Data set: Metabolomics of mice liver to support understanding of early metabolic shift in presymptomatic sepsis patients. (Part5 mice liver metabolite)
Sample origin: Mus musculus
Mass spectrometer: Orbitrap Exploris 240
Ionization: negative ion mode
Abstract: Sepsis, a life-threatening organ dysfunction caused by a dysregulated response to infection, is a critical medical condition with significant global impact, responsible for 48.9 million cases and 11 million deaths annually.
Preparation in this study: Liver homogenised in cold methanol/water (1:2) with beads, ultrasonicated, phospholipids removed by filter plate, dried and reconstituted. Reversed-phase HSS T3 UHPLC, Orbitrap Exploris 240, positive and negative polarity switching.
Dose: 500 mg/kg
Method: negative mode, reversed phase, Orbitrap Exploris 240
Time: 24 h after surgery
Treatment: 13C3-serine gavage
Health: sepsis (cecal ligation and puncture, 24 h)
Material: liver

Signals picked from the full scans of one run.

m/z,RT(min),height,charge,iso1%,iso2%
189.870,5.75,7.5e4,-,-,-
303.913,5.75,7.2e4,-,-,-
157.899,5.75,7.1e4,-,-,-
123.878,5.75,6.2e4,-,-,-
283.856,5.75,6.2e4,-,-,-
279.906,5.75,6.1e4,-,-,-
360.177,5.75,5.0e4,-,-,-
159.897,5.75,4.0e4,-,-,-
185.875,5.75,4.0e4,-,-,-
150.876,5.75,3.9e4,-,-,-
171.879,5.75,3.7e4,-,-,-
255.822,5.77,1.0e5,-,-,-
257.819,5.77,9.9e4,-,-,-
224.895,5.77,7.2e4,-,-,-
267.848,5.77,4.9e4,-,-,-
122.894,5.77,4.5e4,-,-,-
279.135,5.78,9.8e4,-,-,-
259.816,5.78,4.1e4,-,-,-
273.109,5.78,3.8e4,-,-,-
421.209,5.79,1.1e5,-,-,-
358.198,5.79,6.1e4,-,-,-
269.020,5.79,4.0e4,-,-,-
301.026,5.79,3.8e4,-,-,-
317.020,5.80,1.9e5,-,-,-
88.040,5.80,1.8e5,-,-,-
490.126,5.80,1.5e5,-,-,-
345.973,5.80,1.1e5,-,-,-
378.945,5.80,1.1e5,-,-,-
259.130,5.80,1.0e5,-,-,-
380.942,5.80,9.0e4,-,-,-
272.023,5.80,8.8e4,-,-,-
288.067,5.80,8.3e4,-,-,-
329.998,5.80,8.0e4,-,-,-
318.029,5.80,7.3e4,-,-,-
286.091,5.80,6.8e4,-,-,-
304.996,5.80,6.4e4,-,-,-
309.997,5.80,6.4e4,-,-,-
365.975,5.80,5.4e4,-,-,-
346.962,5.80,4.9e4,-,-,-
402.980,5.80,4.8e4,-,-,-
385.008,5.80,4.7e4,-,-,-
164.836,5.81,1.8e5,-,-,-
168.836,5.81,9.4e4,-,-,-
380.183,5.81,6.2e4,-,-,-
380.032,5.81,5.4e4,-,-,-
370.002,5.81,4.8e4,-,-,-
359.974,5.81,4.6e4,-,-,-
247.112,5.82,1.1e5,-,-,-
170.833,5.83,1.5e5,-,-,-
245.114,5.84,8.1e4,-,-,-
257.913,5.84,7.8e4,-,-,-
223.839,5.84,3.5e4,-,-,-
221.093,5.86,2.0e5,-,-,-
133.907,5.86,7.4e4,-,-,-
475.220,5.86,4.4e4,-,-,-
336.018,5.87,1.9e5,-,-,-
346.047,5.87,1.8e5,-,-,-
325.990,5.87,1.7e5,-,-,-
327.987,5.87,1.1e5,-,-,-
119.908,5.87,1.1e5,-,-,-
371.230,5.87,1.1e5,-,-,-
338.015,5.87,5.6e4,-,-,-
595.358,5.87,5.0e4,-,-,-
115.921,5.87,4.7e4,-,-,-
199.887,5.88,4.3e4,-,-,-
302.161,5.89,1.3e5,-,-,-
320.023,5.89,1.1e5,-,-,-
330.052,5.89,9.7e4,-,-,-
356.000,5.89,7.8e4,-,-,-
159.066,5.89,6.8e4,-,-,-
210.885,5.89,5.3e4,-,-,-
357.997,5.89,4.7e4,-,-,-
322.020,5.89,4.5e4,-,-,-
304.130,5.89,4.3e4,-,-,-
318.798,5.89,3.5e4,-,-,-
587.246,5.90,1.3e5,2,60,-
197.890,5.90,1.2e5,-,-,-
298.835,5.90,3.7e4,-,-,-
187.861,5.91,1.8e5,-,-,-
189.858,5.91,1.0e5,-,-,-
153.900,5.91,1.0e5,-,-,-
279.084,5.91,5.6e4,-,-,-
497.237,5.94,9.8e4,-,-,-
172.991,5.95,2.0e5,-,-,-
374.172,5.95,1.6e5,1,18,-
311.107,5.95,5.7e4,-,-,-
358.198,5.95,3.7e4,-,-,-
374.078,5.96,6.7e4,-,-,-
364.049,5.96,6.4e4,-,-,-
354.021,5.96,5.5e4,-,-,-
678.278,5.97,8.0e4,-,-,-
538.165,5.97,6.3e4,-,-,-
102.934,5.97,5.3e4,-,-,-
699.425,5.98,6.3e4,-,-,-
788.864,5.99,1.1e5,2,88,-
242.852,5.99,4.6e4,-,-,-
98.907,5.99,4.3e4,-,-,-
239.903,6.00,1.7e5,-,-,-
407.157,6.00,1.3e5,-,-,-
158.847,6.00,3.7e4,-,-,-
130.087,6.03,5.3e4,-,-,-
210.867,6.03,4.7e4,-,-,-
267.096,6.03,4.2e4,-,-,-
151.884,6.03,4.1e4,-,-,-
582.192,6.04,1.6e5,1,32,22
300.193,6.04,1.4e5,-,-,-
227.140,6.04,8.8e4,-,-,-
240.855,6.05,7.3e4,-,-,-
373.173,6.05,5.5e4,-,-,-
734.385,6.06,1.4e5,1,44,-
238.858,6.06,1.2e5,-,-,-
536.200,6.06,1.1e5,-,-,-
437.667,6.06,8.0e4,-,-,-
207.976,6.06,4.8e4,-,-,-
339.992,6.07,4.2e4,-,-,-
350.021,6.07,3.8e4,-,-,-
715.419,6.08,1.1e5,2,74,-
467.262,6.08,7.1e4,-,-,-
265.877,6.08,3.4e4,-,-,-
171.012,6.09,6.8e4,-,-,-
334.144,6.09,5.7e4,-,-,-
297.827,6.09,4.6e4,-,-,-
172.868,6.10,2.0e5,-,-,-
185.845,6.10,1.4e5,-,-,-
233.861,6.10,6.9e4,-,-,-
133.906,6.10,6.1e4,-,-,-
318.149,6.10,5.9e4,-,-,-
316.801,6.10,5.7e4,-,-,-
285.909,6.10,4.7e4,-,-,-
330.204,6.11,1.8e5,-,-,-
292.130,6.11,1.1e5,-,-,-
300.193,6.11,6.1e4,-,-,-
387.189,6.11,4.0e4,-,-,-
193.839,6.11,3.6e4,-,-,-
708.383,6.11,3.5e4,-,-,-
357.251,6.13,6.5e4,-,-,-
212.882,6.13,4.3e4,-,-,-
221.093,6.14,1.5e5,-,-,-
288.157,6.14,1.5e5,-,-,-
346.162,6.14,1.4e5,-,-,-
406.050,6.14,9.8e4,-,-,-
396.022,6.14,7.0e4,-,-,-
599.317,6.14,5.9e4,-,-,-
201.125,6.14,3.6e4,-,-,-
315.117,6.15,8.0e4,-,-,-
358.198,6.15,5.6e4,-,-,-
203.082,6.16,2.1e5,-,-,-
128.878,6.16,2.1e5,-,-,-
348.005,6.16,2.0e5,-,-,-
374.078,6.16,1.9e5,-,-,-
349.013,6.16,1.1e5,-,-,-
356.017,6.16,5.5e4,-,-,-
271.070,6.16,5.3e4,-,-,-
350.172,6.16,3.6e4,-,-,-
364.049,6.17,1.5e5,-,-,-
385.257,6.17,1.3e5,-,-,-
552.782,6.17,8.7e4,2,45,-
354.021,6.17,8.4e4,-,-,-
366.214,6.17,7.3e4,-,-,-
145.051,6.17,5.8e4,-,-,-
366.046,6.17,4.4e4,-,-,-
130.875,6.17,4.0e4,-,-,-
329.081,6.17,3.7e4,-,-,-
380.031,6.19,1.3e5,-,-,-
308.864,6.19,6.9e4,-,-,-
859.401,6.19,6.2e4,-,-,-
243.033,6.19,3.9e4,-,-,-
370.002,6.20,9.8e4,-,-,-
354.008,6.20,9.7e4,-,-,-
364.036,6.20,8.7e4,-,-,-
359.974,6.20,6.9e4,1,33,-
389.984,6.20,4.7e4,-,-,-
379.112,6.20,4.0e4,-,-,-
335.034,6.20,3.7e4,-,-,-
360.178,6.21,6.3e4,-,-,-
188.035,6.21,5.5e4,-,-,-
250.884,6.21,5.0e4,-,-,-
210.950,6.21,4.9e4,-,-,-
446.169,6.21,4.2e4,-,-,-
272.162,6.21,3.6e4,-,-,-
388.173,6.23,1.1e5,-,-,-
454.267,6.23,6.2e4,-,-,-
235.858,6.23,5.0e4,-,-,-
136.872,6.23,4.2e4,-,-,-
183.848,6.24,2.4e5,-,-,-
204.897,6.24,5.5e4,-,-,-
791.959,6.25,1.1e5,2,88,-
133.907,6.25,5.3e4,-,-,-
261.128,6.26,2.1e5,-,-,-
193.877,6.26,1.3e5,-,-,-
322.141,6.26,9.4e4,-,-,-
92.920,6.26,8.2e4,-,-,-
406.050,6.26,6.1e4,-,-,-
330.167,6.26,5.1e4,-,-,-
396.022,6.26,4.3e4,-,-,-
155.897,6.26,3.5e4,-,-,-
706.390,6.27,1.9e5,1,33,-
549.268,6.27,1.5e5,-,-,-
407.157,6.27,8.4e4,-,-,-
444.196,6.27,6.8e4,-,-,-
